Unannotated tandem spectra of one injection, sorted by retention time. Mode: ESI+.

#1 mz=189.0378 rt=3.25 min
169.035 <999>, 151.024 <526>, 167.056 <200>, 133.014 <151>, 170.034 <115>, 149.044 <103>, 152.024 <53>, 171.031 <45>

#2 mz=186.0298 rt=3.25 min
169.036 <999>, 151.024 <611>, 167.055 <255>, 150.973 <226>, 133.014 <219>, 168.986 <208>, 132.965 <207>, 149.045 <195>, 152.026 <91>, 93.039 <76>, 148.995 <75>, 167.005 <72>, 170.034 <70>, 134.944 <66>, 171.034 <63>, 75.026 <57>, 153.020 <57>, 168.054 <53>, 115.003 <51>, 134.012 <50>, 169.984 <49>

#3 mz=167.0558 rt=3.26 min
151.024 <999>, 133.014 <256>, 167.056 <142>, 152.026 <141>, 75.026 <81>, 149.045 <70>, 73.047 <50>, 93.037 <50>, 134.012 <44>

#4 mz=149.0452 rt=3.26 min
133.014 <999>, 75.027 <380>, 115.003 <303>, 93.036 <294>, 73.048 <277>, 120.976 <165>, 91.058 <145>, 134.016 <133>, 61.012 <127>, 149.044 <120>, 138.988 <102>, 135.012 <75>, 104.983 <60>, 102.967 <53>

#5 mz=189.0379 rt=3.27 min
169.035 <999>, 151.024 <550>, 167.054 <191>, 133.015 <175>, 170.036 <132>, 149.044 <122>, 152.025 <55>

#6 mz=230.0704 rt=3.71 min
105.034 <999>, 149.060 <813>, 215.023 <404>, 197.012 <234>, 179.002 <120>, 150.065 <83>, 160.992 <71>, 106.037 <70>, 95.049 <70>, 77.038 <48>

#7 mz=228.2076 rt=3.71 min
105.034 <999>, 149.060 <832>, 215.024 <325>, 197.012 <213>, 179.003 <124>, 150.062 <57>, 95.049 <52>, 77.039 <43>

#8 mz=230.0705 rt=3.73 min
105.034 <999>, 149.059 <753>, 215.023 <358>, 197.013 <201>, 179.002 <119>, 95.049 <100>, 150.064 <88>, 106.038 <71>, 160.991 <50>

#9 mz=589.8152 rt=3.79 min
589.814 <999>, 133.084 <400>, 89.060 <300>, 586.808 <251>, 155.070 <222>, 586.308 <207>, 587.305 <183>, 177.114 <142>, 243.126 <130>, 87.045 <113>, 137.057 <106>, 239.152 <94>, 217.104 <89>, 287.143 <87>, 305.158 <84>, 99.045 <71>, 525.290 <69>, 419.231 <63>, 199.097 <62>, 350.191 <58>, 261.132 <56>

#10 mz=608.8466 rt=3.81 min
133.086 <999>, 437.235 <621>, 177.112 <547>, 89.059 <520>, 393.210 <457>, 349.185 <391>, 305.156 <342>, 481.261 <320>, 243.123 <267>, 217.103 <221>, 525.296 <211>, 261.132 <192>, 287.150 <185>, 331.176 <173>, 283.177 <166>, 87.043 <151>, 155.071 <144>, 137.062 <135>, 199.093 <133>, 503.244 <120>, 438.248 <116>, 173.080 <114>

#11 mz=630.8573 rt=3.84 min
133.085 <999>, 89.059 <879>, 437.241 <516>, 349.184 <498>, 393.209 <447>, 305.158 <368>, 177.112 <349>, 261.129 <263>, 481.268 <243>, 525.283 <197>, 155.072 <193>, 217.110 <193>, 199.097 <184>, 331.174 <179>, 283.173 <152>, 394.216 <151>, 137.055 <142>, 608.314 <140>, 371.228 <137>, 239.149 <131>, 131.072 <109>, 134.091 <109>

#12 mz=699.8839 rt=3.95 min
699.878 <999>, 696.868 <358>, 696.371 <299>, 133.087 <184>, 697.370 <156>, 525.292 <113>, 481.263 <104>, 89.060 <101>, 437.232 <96>, 177.110 <75>, 393.211 <72>, 644.003 <58>, 261.132 <49>, 305.159 <46>, 350.191 <45>, 111.043 <44>, 349.186 <43>, 697.878 <40>, 375.200 <39>, 482.267 <36>, 569.318 <36>, 243.125 <35>

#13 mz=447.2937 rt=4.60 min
447.293 <999>, 215.025 <209>, 261.109 <96>, 197.013 <77>, 262.112 <53>

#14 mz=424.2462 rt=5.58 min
376.262 <999>, 377.260 <283>, 283.229 <212>, 292.199 <100>, 394.274 <93>, 378.270 <88>, 284.230 <67>, 302.186 <65>, 293.194 <43>

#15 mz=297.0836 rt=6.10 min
283.031 <999>, 267.000 <544>, 225.043 <428>, 281.052 <270>, 284.032 <234>, 265.020 <200>, 285.027 <176>, 268.000 <132>, 268.997 <94>, 226.043 <68>, 248.987 <64>, 229.002 <56>, 266.020 <52>, 282.052 <49>, 227.022 <49>, 73.047 <46>

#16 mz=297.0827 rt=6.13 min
283.031 <999>, 267.000 <583>, 225.043 <435>, 284.031 <245>, 281.051 <217>, 265.020 <192>, 285.027 <142>, 268.000 <120>, 268.997 <94>, 226.043 <82>, 227.024 <59>, 248.989 <58>, 282.052 <57>, 73.047 <54>, 91.057 <50>, 266.021 <49>

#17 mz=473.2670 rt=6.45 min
433.233 <999>, 313.274 <464>, 449.197 <266>, 434.235 <149>, 308.941 <144>, 195.002 <127>, 364.971 <123>, 467.207 <100>, 314.279 <83>, 415.226 <80>, 450.205 <57>, 326.954 <54>, 190.964 <49>, 154.942 <48>, 353.265 <44>, 164.011 <42>, 120.966 <41>

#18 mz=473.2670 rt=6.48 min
433.233 <999>, 313.273 <450>, 467.208 <227>, 449.197 <199>, 434.234 <161>, 308.944 <151>, 415.222 <148>, 314.278 <135>, 195.003 <134>, 364.973 <119>, 120.966 <72>, 353.267 <65>, 326.957 <48>, 136.931 <43>, 228.980 <43>

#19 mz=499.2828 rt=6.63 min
459.249 <999>, 475.215 <715>, 339.290 <450>, 441.239 <177>, 476.220 <148>, 460.256 <131>, 493.229 <84>, 195.003 <74>, 313.275 <68>, 457.206 <68>, 419.191 <64>, 379.284 <58>, 120.967 <58>, 308.946 <53>, 145.995 <43>

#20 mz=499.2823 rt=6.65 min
459.249 <999>, 475.214 <649>, 339.290 <498>, 441.239 <167>, 476.218 <161>, 460.253 <130>, 195.004 <106>, 313.273 <102>, 379.283 <82>, 228.982 <80>, 308.945 <78>, 120.966 <63>, 457.204 <63>, 340.289 <59>, 419.188 <42>, 364.977 <40>

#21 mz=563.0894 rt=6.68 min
563.090 <999>, 449.199 <267>, 475.216 <244>, 467.207 <186>, 523.234 <179>, 468.206 <73>, 172.955 <71>, 246.992 <59>, 228.970 <55>, 524.242 <52>, 154.943 <52>, 285.001 <49>

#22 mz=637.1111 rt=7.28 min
637.108 <999>, 184.071 <321>, 635.375 <62>, 313.277 <51>

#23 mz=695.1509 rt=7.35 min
695.153 <999>, 529.100 <85>, 530.104 <71>, 455.082 <67>, 133.084 <47>, 693.417 <42>

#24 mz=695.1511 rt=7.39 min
695.149 <999>, 529.098 <96>, 551.499 <65>, 693.465 <56>, 664.889 <53>, 184.071 <46>

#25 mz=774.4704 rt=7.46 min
774.462 <999>, 283.265 <418>, 771.952 <175>, 133.088 <141>, 437.240 <114>, 284.267 <111>, 771.457 <106>, 772.456 <100>, 309.279 <68>, 311.297 <60>, 243.127 <55>, 155.069 <51>

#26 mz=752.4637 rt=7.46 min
752.454 <999>, 283.264 <609>, 284.268 <130>, 749.443 <105>, 133.088 <100>, 177.114 <72>, 749.951 <67>, 89.062 <50>, 750.450 <40>

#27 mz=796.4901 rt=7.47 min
283.264 <999>, 793.477 <533>, 177.113 <228>, 793.980 <212>, 794.500 <205>, 284.266 <202>, 133.086 <194>, 305.159 <132>, 311.302 <131>, 525.290 <117>, 89.061 <107>, 663.845 <84>

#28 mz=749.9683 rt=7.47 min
283.265 <999>, 177.112 <175>, 133.089 <105>, 349.186 <101>, 375.210 <99>, 287.151 <98>, 284.261 <90>

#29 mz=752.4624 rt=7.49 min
752.455 <999>, 283.264 <509>, 133.086 <150>, 749.443 <143>, 749.953 <126>, 284.267 <97>, 750.452 <95>, 89.060 <72>, 177.111 <47>, 309.274 <44>, 525.293 <36>, 134.088 <35>, 305.155 <33>, 327.289 <27>, 614.355 <25>

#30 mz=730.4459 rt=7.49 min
730.440 <999>, 283.265 <432>, 284.268 <173>, 727.433 <117>, 133.086 <112>, 727.938 <108>, 309.275 <45>, 728.429 <44>, 177.110 <37>, 89.061 <37>, 311.294 <37>, 481.260 <35>

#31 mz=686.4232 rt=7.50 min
283.263 <999>, 309.276 <255>, 683.397 <238>, 683.908 <234>, 684.402 <203>, 284.262 <200>, 155.069 <163>, 89.058 <109>, 133.087 <107>, 177.118 <102>, 463.254 <86>

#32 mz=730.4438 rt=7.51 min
730.439 <999>, 283.263 <708>, 727.935 <189>, 727.432 <170>, 284.267 <168>, 133.085 <101>, 177.111 <83>, 89.060 <79>, 728.441 <44>, 437.232 <41>, 728.929 <38>, 287.152 <36>, 309.281 <35>, 393.207 <31>, 195.130 <30>, 221.131 <28>

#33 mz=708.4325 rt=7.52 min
708.426 <999>, 283.264 <686>, 705.920 <187>, 705.418 <177>, 284.266 <156>, 133.087 <141>, 89.059 <87>, 706.420 <78>, 309.279 <75>, 177.111 <47>, 243.120 <39>, 706.924 <36>, 375.205 <35>, 437.238 <34>, 261.133 <32>, 349.186 <31>, 111.045 <29>, 283.185 <28>

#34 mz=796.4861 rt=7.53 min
796.479 <999>, 283.264 <484>, 793.475 <167>, 793.974 <137>, 133.087 <106>, 284.268 <79>, 177.113 <72>, 255.231 <69>, 794.484 <67>, 89.060 <45>, 481.261 <35>, 309.276 <32>, 794.980 <32>, 525.290 <24>, 437.234 <24>, 730.430 <24>, 765.956 <22>, 87.044 <21>, 239.236 <21>, 311.295 <21>

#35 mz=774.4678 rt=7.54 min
774.467 <999>, 283.264 <663>, 771.459 <196>, 771.961 <157>, 284.266 <127>, 133.085 <113>, 772.459 <74>, 437.232 <50>, 481.263 <38>, 177.109 <32>, 255.231 <30>, 749.451 <27>

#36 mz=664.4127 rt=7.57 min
283.265 <999>, 284.268 <291>, 661.394 <241>, 133.086 <182>, 661.896 <176>, 309.279 <173>, 662.391 <167>, 662.443 <78>, 177.115 <74>, 662.891 <69>, 481.265 <63>, 622.057 <62>, 662.726 <56>, 135.074 <55>, 89.057 <55>, 247.206 <53>, 134.086 <50>, 437.233 <49>, 109.105 <49>, 311.289 <47>, 622.026 <47>, 291.244 <43>

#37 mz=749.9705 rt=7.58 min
283.264 <999>, 284.270 <190>, 133.085 <160>, 177.111 <90>, 309.281 <76>, 89.060 <75>

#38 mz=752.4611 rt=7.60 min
752.454 <999>, 283.264 <636>, 749.448 <167>, 284.267 <147>, 133.086 <107>, 749.943 <94>, 750.445 <83>, 89.060 <44>, 750.948 <37>, 311.297 <31>

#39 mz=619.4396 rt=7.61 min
540.007 <999>, 619.439 <423>, 477.990 <389>, 558.019 <246>, 475.995 <203>, 393.974 <170>, 455.988 <142>, 283.265 <130>, 413.978 <123>, 415.975 <109>, 351.962 <77>, 331.952 <73>, 541.008 <73>, 289.945 <52>, 353.956 <41>

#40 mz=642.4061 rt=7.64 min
283.264 <999>, 639.381 <310>, 309.279 <259>, 284.263 <196>, 133.086 <174>, 640.386 <155>, 639.882 <143>, 310.282 <90>, 177.105 <86>, 255.228 <84>, 621.367 <72>, 437.238 <71>, 498.385 <66>, 155.068 <52>, 199.094 <52>, 375.201 <49>, 131.070 <44>, 175.096 <44>, 640.888 <44>

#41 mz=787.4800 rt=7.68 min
787.476 <999>, 309.279 <635>, 784.467 <199>, 310.281 <188>, 133.083 <122>, 784.977 <104>, 89.061 <104>, 785.474 <59>, 311.289 <58>, 283.261 <57>, 177.113 <53>, 752.444 <44>, 87.044 <41>, 785.980 <36>, 312.293 <35>

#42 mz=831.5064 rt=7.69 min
831.499 <999>, 309.279 <731>, 310.284 <147>, 133.084 <135>, 828.495 <133>, 829.009 <108>, 829.487 <61>, 311.291 <54>, 437.231 <35>, 287.140 <34>

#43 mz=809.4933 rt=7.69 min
809.487 <999>, 309.281 <541>, 310.288 <122>, 806.977 <97>, 311.296 <91>, 133.084 <85>, 806.477 <77>, 807.476 <77>, 177.113 <53>, 89.059 <42>, 393.205 <32>, 437.230 <29>, 312.296 <28>, 121.101 <26>, 349.197 <23>, 287.154 <22>

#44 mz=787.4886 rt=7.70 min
309.280 <999>, 310.280 <229>, 784.461 <221>, 784.964 <204>, 133.085 <158>, 785.973 <103>, 785.486 <81>, 89.062 <66>, 311.293 <64>, 135.112 <48>, 177.114 <44>, 111.041 <41>, 287.159 <41>

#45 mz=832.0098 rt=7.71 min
832.003 <999>, 309.281 <593>, 310.282 <183>, 829.000 <140>, 828.483 <94>, 133.087 <87>, 177.112 <65>, 829.496 <64>, 830.492 <61>, 89.057 <43>, 419.229 <36>, 809.997 <35>, 155.067 <32>

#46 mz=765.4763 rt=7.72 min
309.279 <999>, 762.954 <291>, 133.087 <227>, 762.455 <203>, 310.282 <187>, 283.263 <129>, 89.059 <122>, 763.459 <112>, 311.296 <108>, 763.960 <106>, 177.111 <81>, 239.151 <65>

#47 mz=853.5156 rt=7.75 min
853.514 <999>, 309.280 <367>, 851.523 <248>, 850.553 <150>, 310.283 <140>, 849.555 <133>, 133.087 <114>, 851.005 <113>, 481.262 <65>

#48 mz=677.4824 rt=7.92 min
677.480 <999>, 311.295 <107>, 89.062 <52>, 312.303 <52>, 283.260 <45>

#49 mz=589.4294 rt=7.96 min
589.430 <999>, 283.264 <38>

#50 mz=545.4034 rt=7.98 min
545.404 <999>, 283.268 <36>

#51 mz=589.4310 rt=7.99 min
589.432 <999>, 283.265 <65>, 311.300 <52>

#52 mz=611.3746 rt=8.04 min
611.373 <999>, 283.267 <227>, 311.298 <163>, 609.348 <69>, 284.272 <47>, 309.280 <42>, 608.372 <36>, 177.116 <35>

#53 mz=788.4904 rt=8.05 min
788.491 <999>, 311.299 <549>, 133.087 <124>, 785.143 <124>, 312.301 <98>, 786.147 <73>, 785.475 <69>, 89.062 <57>, 177.116 <55>, 786.982 <51>, 785.971 <49>, 786.482 <46>, 313.304 <44>, 309.285 <43>, 287.149 <38>, 375.205 <37>

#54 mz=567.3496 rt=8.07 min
567.349 <999>, 283.266 <420>, 284.270 <78>, 311.297 <55>, 89.062 <47>, 99.045 <24>, 133.088 <19>, 71.089 <19>

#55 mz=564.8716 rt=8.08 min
174.055 <999>, 283.260 <932>, 262.920 <837>, 284.266 <656>, 562.381 <636>, 305.163 <388>, 277.263 <299>, 80.902 <268>, 249.899 <268>, 284.032 <268>, 226.227 <267>, 269.211 <264>, 332.065 <264>, 517.846 <264>, 62.083 <263>, 247.960 <263>, 285.807 <263>, 517.677 <263>, 131.972 <262>, 539.330 <262>, 124.019 <261>, 471.345 <251>

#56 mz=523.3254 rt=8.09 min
523.323 <999>, 283.266 <277>, 284.271 <64>, 133.090 <41>, 311.297 <31>, 521.321 <25>

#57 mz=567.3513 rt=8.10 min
567.352 <999>, 283.268 <354>, 311.299 <97>, 133.085 <48>, 284.269 <43>, 312.306 <32>

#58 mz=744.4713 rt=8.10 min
744.464 <999>, 311.299 <554>, 312.302 <147>, 741.461 <115>, 133.087 <97>, 603.542 <70>, 604.548 <39>, 605.556 <35>, 741.944 <34>, 571.442 <26>, 740.769 <25>, 437.241 <24>, 331.179 <24>, 177.114 <24>, 89.063 <22>

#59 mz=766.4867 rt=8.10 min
766.480 <999>, 311.299 <582>, 312.303 <134>, 133.088 <87>, 763.472 <87>, 89.061 <79>, 763.977 <67>, 177.116 <58>, 481.262 <29>, 764.469 <27>

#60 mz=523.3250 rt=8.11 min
523.326 <999>, 283.268 <348>, 284.267 <102>, 520.816 <39>, 71.084 <22>

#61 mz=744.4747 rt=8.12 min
744.467 <999>, 311.299 <682>, 312.303 <158>, 133.089 <130>, 741.452 <95>, 603.541 <81>, 177.115 <67>, 89.061 <60>, 741.957 <50>, 742.452 <47>, 375.212 <36>, 605.557 <35>

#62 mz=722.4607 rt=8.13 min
722.453 <999>, 311.300 <636>, 578.530 <168>, 312.305 <128>, 133.088 <110>, 719.447 <78>, 720.445 <47>, 579.537 <44>, 89.060 <42>, 177.115 <41>, 719.942 <38>, 577.527 <37>, 309.285 <27>

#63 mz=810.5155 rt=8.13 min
810.506 <999>, 311.301 <602>, 312.302 <165>, 807.491 <81>, 133.088 <72>, 808.505 <55>, 807.997 <54>, 722.456 <38>, 177.117 <31>, 89.058 <28>, 788.487 <28>, 313.304 <27>, 766.976 <26>

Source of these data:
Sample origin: Leptospira
MS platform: maXis
Study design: Three Leptospira strains were grown in two media, a minimal medium and a medium with vitamin B12, to compare their metabolite profiles. Blanks and standard mixes were run alongside the cultures.
Strain: Paris
Method: C18 LC-MS/MS positive mode, maXis
Medium: medium with vitamin B12
Data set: Leptospira-media-test
